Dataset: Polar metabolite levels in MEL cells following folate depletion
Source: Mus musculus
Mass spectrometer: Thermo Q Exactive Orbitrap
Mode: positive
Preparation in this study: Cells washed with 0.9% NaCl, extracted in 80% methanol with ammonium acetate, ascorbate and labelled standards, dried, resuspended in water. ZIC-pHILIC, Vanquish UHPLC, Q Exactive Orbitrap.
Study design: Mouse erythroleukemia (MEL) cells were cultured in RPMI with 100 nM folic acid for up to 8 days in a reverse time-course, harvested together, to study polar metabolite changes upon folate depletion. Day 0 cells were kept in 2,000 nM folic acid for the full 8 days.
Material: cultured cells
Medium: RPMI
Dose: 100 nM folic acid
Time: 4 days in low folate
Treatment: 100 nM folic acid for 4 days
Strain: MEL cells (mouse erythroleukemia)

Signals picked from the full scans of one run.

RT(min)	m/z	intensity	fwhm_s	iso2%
0.07	74.096	1.5e7	6	-
0.16	74.096	1.1e7	10	-
0.39	74.096	8.4e6	7	-
0.66	74.096	7.0e6	6	-
0.74	74.096	5.9e6	6	-
0.81	74.096	6.0e6	6	-
1.01	74.096	4.8e6	18	-
1.43	74.096	3.9e6	21	-
1.55	338.341	1.7e6	6	-
1.58	838.557	3.6e6	6	29
1.58	385.273	3.5e6	4	-
1.58	884.542	3.5e6	6	-
1.58	930.425	2.4e6	6	-
1.58	339.289	2.3e6	4	1
1.58	836.543	2.1e6	7	-
1.58	810.527	1.8e6	9	-
1.58	902.574	1.5e6	10	-
1.58	904.589	1.5e6	10	-
1.58	834.528	1.4e6	7	-
1.58	577.518	1.3e6	7	-
1.58	808.513	1.1e6	7	-
1.58	784.513	1.0e6	9	-
1.58	627.534	9.8e5	9	-
1.58	812.543	9.4e5	7	-
1.58	625.518	8.6e5	7	-
1.58	762.529	8.2e5	7	-
1.60	902.393	1.9e6	7	24
1.60	885.366	1.5e6	7	-
1.60	748.524	9.3e5	7	-
1.63	832.584	1.2e7	11	-
1.63	834.598	8.8e6	13	28
1.63	790.536	2.4e6	9	-
1.63	820.618	1.9e6	16	-
1.63	750.539	1.7e6	16	-
1.63	536.165	1.4e6	6	32
1.63	854.567	1.4e6	10	-
1.63	792.551	1.4e6	14	-
1.63	722.509	1.2e6	9	-
1.63	82.955	8.7e5	6	-
1.63	610.183	8.2e5	9	55
1.65	760.583	1.3e8	20	12
1.65	732.553	1.0e8	16	13
1.65	758.568	8.6e7	16	-
1.65	786.599	7.7e7	17	14
1.65	784.583	3.2e7	14	-
1.65	746.604	2.9e7	23	-
1.65	808.583	2.2e7	13	-
1.65	706.537	2.0e7	17	-
1.65	730.537	1.8e7	16	-
1.65	782.568	1.8e7	13	-
1.65	718.573	1.8e7	20	18
1.65	744.589	1.7e7	17	-
1.65	806.568	1.5e7	11	-
1.65	391.284	1.4e7	9	-
1.65	756.552	1.2e7	13	-
1.65	772.619	1.1e7	22	24
1.65	746.568	1.1e7	17	13
1.65	436.341	1.1e7	10	4
1.65	810.598	1.1e7	14	-
1.65	780.552	9.5e6	13	-
1.65	772.583	8.7e6	16	-
1.65	770.603	7.8e6	17	-
1.65	794.602	6.8e6	13	-
1.65	768.588	6.8e6	17	-
1.65	766.536	6.3e6	16	-
1.65	84.509	5.6e6	16	-
1.65	740.522	4.9e6	16	-
1.65	744.553	4.8e6	16	-
1.65	81.394	4.7e6	6	-
1.65	764.520	4.0e6	13	-
1.65	84.285	3.9e6	14	-
1.65	792.589	3.8e6	16	-
1.65	776.579	3.5e6	13	-
1.65	754.536	3.4e6	14	-
1.65	796.618	3.3e6	16	-
1.65	804.553	3.1e6	10	-
1.65	830.568	3.0e6	11	-
1.65	766.572	3.0e6	13	-
1.65	814.630	2.9e6	23	16
1.65	768.550	2.6e6	16	-
1.65	742.574	2.5e6	14	-
1.65	84.620	2.5e6	16	-
1.65	778.537	2.4e6	11	-
1.65	738.505	2.2e6	14	-
1.65	81.506	2.1e6	16	-
1.65	716.558	1.9e6	20	-
1.65	149.023	1.8e6	14	-
1.65	770.567	1.8e6	14	-
1.65	724.526	1.8e6	16	-
1.65	84.396	1.7e6	14	-
1.65	818.605	1.6e6	9	-
1.65	692.521	1.6e6	16	-
1.65	690.541	1.6e6	17	-
1.65	856.583	1.6e6	10	-
1.65	716.521	1.6e6	16	-
1.65	702.506	1.5e6	14	-
1.65	87.511	1.3e6	16	-
1.65	87.175	1.3e6	14	-
1.65	81.393	1.2e6	6	-
1.65	752.520	1.2e6	14	-
1.65	858.597	1.1e6	9	-
1.65	84.283	1.1e6	24	-
1.65	798.597	1.0e6	11	-
1.65	860.615	9.4e5	13	-
1.65	794.566	9.4e5	13	-
1.65	89.842	8.5e5	6	-
1.65	752.556	8.1e5	22	-
1.67	704.521	1.9e7	14	-
1.67	678.505	9.5e6	16	10
1.67	718.537	4.7e6	17	-
1.67	800.614	1.4e6	16	-
1.67	728.521	1.4e6	14	-
1.67	690.505	9.6e5	16	-
1.67	78.279	8.4e5	7	-
1.70	676.490	1.3e6	14	-
1.70	691.545	8.0e5	13	-
1.72	692.557	3.5e6	22	-
1.72	748.611	3.2e6	24	-
1.72	399.250	2.8e6	11	-
1.72	703.573	2.3e6	27	-
1.72	708.543	1.8e6	17	-
1.72	777.583	1.3e6	13	-
1.72	444.308	8.9e5	13	-
1.75	393.285	3.5e7	11	3
1.75	408.368	4.4e6	16	-
1.75	391.341	2.1e6	15	-
1.75	434.383	1.4e6	16	-
1.75	376.259	6.9e6	11	-
1.75	462.415	1.2e6	17	-
1.77	421.317	1.8e7	13	4
1.77	449.348	4.1e6	13	6
1.77	304.175	1.6e6	10	-
1.77	775.638	1.2e6	32	-
1.77	811.665	1.1e6	30	-
1.77	701.557	1.0e6	20	-
1.79	436.399	6.5e6	17	5
1.79	732.588	2.0e6	14	-
1.79	409.371	1.1e6	14	-
1.79	82.955	9.5e5	7	-
1.79	332.206	9.1e5	9	-
1.82	380.336	9.2e5	11	-
1.84	228.149	9.7e5	10	-
1.87	522.355	1.3e7	16	-
1.87	524.371	6.5e6	18	6
1.87	84.507	1.4e6	24	-
1.87	520.339	1.3e6	18	-
1.89	288.289	1.4e6	17	-
1.89	510.392	1.4e6	17	-
1.89	813.682	1.1e6	55	-
1.89	454.292	9.2e5	16	-
1.89	508.376	2.5e6	18	-
1.91	496.339	2.6e7	16	5
1.91	480.308	1.3e6	16	-
1.91	544.339	1.1e6	12	-
1.91	495.327	9.2e5	14	-
1.91	438.297	8.1e5	17	-
1.92	483.363	1.8e6	17	-
1.94	236.149	1.8e6	7	-
1.94	219.122	1.6e6	7	-
1.94	264.180	1.4e6	7	-
1.96	482.360	7.3e6	17	-
1.96	494.324	3.7e6	16	-
1.96	468.308	3.0e6	16	-
1.96	272.131	2.5e6	7	-
1.96	113.060	1.8e6	7	-
1.96	217.107	1.7e6	9	-
1.96	251.185	1.1e6	7	-
1.96	163.133	9.3e5	9	-
1.99	230.211	4.4e6	10	-
1.99	275.269	1.8e6	10	-
2.01	220.133	1.1e6	10	-
2.01	476.306	1.1e6	10	-
2.03	216.196	8.6e5	12	-
2.06	74.096	3.0e6	14	-
2.06	432.280	1.4e6	9	2
2.06	343.295	9.8e5	10	-
2.06	308.170	9.4e5	7	-
2.06	181.170	8.5e5	13	-
2.08	244.190	5.3e6	9	-
2.08	289.248	5.1e6	7	1
2.08	226.180	3.2e6	9	-
2.08	180.102	8.0e5	9	-
2.09	388.254	2.0e6	7	2
2.09	300.289	1.7e6	22	-
2.11	286.164	2.0e6	6	-
2.11	193.143	8.9e5	7	-
2.13	344.227	2.2e6	6	-
2.15	135.102	1.3e6	7	-
2.18	300.201	2.8e6	5	13
2.18	278.196	1.8e6	4	-
2.20	239.149	5.6e6	6	-
2.20	256.175	3.3e6	3	4
2.20	192.159	1.6e6	9	-
2.20	284.206	1.6e6	3	-
2.20	239.139	8.8e5	10	-
2.21	284.197	1.6e6	10	-
2.23	196.097	8.3e5	13	-
2.25	74.096	3.0e6	216	-
2.32	195.123	1.8e7	16	1
2.32	240.180	3.3e6	16	-
